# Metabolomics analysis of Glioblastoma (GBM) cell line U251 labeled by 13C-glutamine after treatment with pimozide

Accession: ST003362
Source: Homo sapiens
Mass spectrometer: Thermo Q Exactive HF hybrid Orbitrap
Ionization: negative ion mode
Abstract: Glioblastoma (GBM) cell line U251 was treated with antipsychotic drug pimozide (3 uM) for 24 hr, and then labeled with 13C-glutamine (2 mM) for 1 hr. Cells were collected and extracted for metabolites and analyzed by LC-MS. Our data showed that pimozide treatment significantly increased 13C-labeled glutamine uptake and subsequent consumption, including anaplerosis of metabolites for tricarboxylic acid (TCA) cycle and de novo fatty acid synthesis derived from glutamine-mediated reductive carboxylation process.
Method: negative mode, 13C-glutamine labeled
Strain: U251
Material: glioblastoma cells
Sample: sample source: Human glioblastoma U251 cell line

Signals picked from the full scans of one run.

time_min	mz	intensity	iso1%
4.58	112.986	6.9e6	-
4.58	129.056	1.5e6	-
4.59	89.024	9.8e7	3
4.59	243.968	1.5e7	15
4.60	197.808	7.9e6	-
4.60	195.811	6.3e6	-
4.60	199.805	3.6e6	-
4.63	99.926	8.0e6	-
4.65	171.947	1.9e6	-
4.67	255.822	2.0e6	-
4.67	257.819	1.8e6	-
4.69	144.923	3.3e6	-
4.69	115.921	2.3e6	-
4.71	241.144	2.4e6	13
4.72	130.051	1.5e6	6
4.72	173.082	1.4e6	8
4.72	162.023	2.9e6	4
4.72	149.995	2.6e6	-
4.72	159.066	1.9e6	7
4.73	248.973	6.6e6	2
4.73	113.003	2.9e6	-
4.73	265.148	1.4e6	14
4.73	145.051	3.0e6	6
4.73	325.184	1.5e6	21
4.73	194.989	1.4e6	4
4.73	226.995	1.3e6	6
4.74	130.993	1.5e6	-
4.74	209.085	1.3e6	9
4.74	171.066	1.2e6	9
4.74	162.983	2.0e6	4
4.74	176.998	1.6e6	5
4.76	131.035	3.3e6	5
4.76	100.961	1.7e6	-
4.76	144.992	1.8e6	3
4.76	135.971	1.9e6	2
4.77	112.986	7.2e7	2
4.77	68.996	1.3e7	1
4.77	226.978	3.5e6	5
4.78	306.026	1.3e6	9
4.79	332.096	1.0e7	12
4.79	192.034	5.9e6	7
4.80	165.019	9.2e6	9
4.80	121.029	2.5e6	7
4.80	411.144	1.9e6	18
4.80	318.028	6.9e6	20
4.80	253.075	1.4e6	-
4.80	218.103	1.3e8	10
4.80	437.214	1.7e7	20
4.81	254.080	2.4e6	9
4.81	153.023	1.9e6	4
4.81	372.133	1.2e6	18
4.81	281.099	4.7e6	11
4.81	195.811	2.8e6	-
4.81	134.895	2.7e6	-
4.82	197.808	3.4e6	3
4.84	115.921	2.4e6	-
4.84	144.923	3.6e6	-
4.84	100.934	6.0e6	-
4.85	118.924	1.7e6	-
4.85	115.004	1.4e6	5
4.85	100.961	2.2e6	-
4.88	139.007	6.1e6	3
4.89	216.944	1.3e6	13
4.89	117.019	1.9e7	4
4.91	75.009	4.1e6	2
4.91	99.926	3.8e6	-
4.96	124.991	3.1e6	2
4.99	82.954	8.3e6	-
4.99	84.951	3.0e6	-
5.01	161.046	6.7e6	7
5.04	128.035	1.1e7	-
5.05	255.822	2.8e6	-
5.06	257.819	2.7e6	-
5.09	146.046	1.6e6	6
5.12	61.988	3.3e7	-
5.12	245.894	2.6e6	-
5.12	161.914	2.1e6	-
5.12	243.899	7.1e6	-
5.12	241.899	1.7e6	-
5.12	146.966	1.2e6	-
5.22	209.012	3.8e6	6
5.28	155.002	5.1e6	-
5.28	279.039	3.7e6	10
5.28	243.062	2.2e6	10
5.28	289.067	1.2e6	12
5.43	173.009	4.8e6	7
5.43	129.019	1.3e6	5
5.58	231.931	2.7e6	-
5.58	213.880	1.4e6	-
5.60	194.906	2.1e6	-
5.61	140.986	3.1e6	1
5.65	80.917	1.8e6	-
5.65	78.919	1.7e6	-
5.69	146.046	1.0e7	6
5.72	147.030	2.9e6	6
5.75	166.018	1.4e6	-
5.76	94.981	1.2e6	-
5.80	226.985	1.4e6	-
5.80	188.056	3.2e6	8
5.81	208.028	1.2e7	7
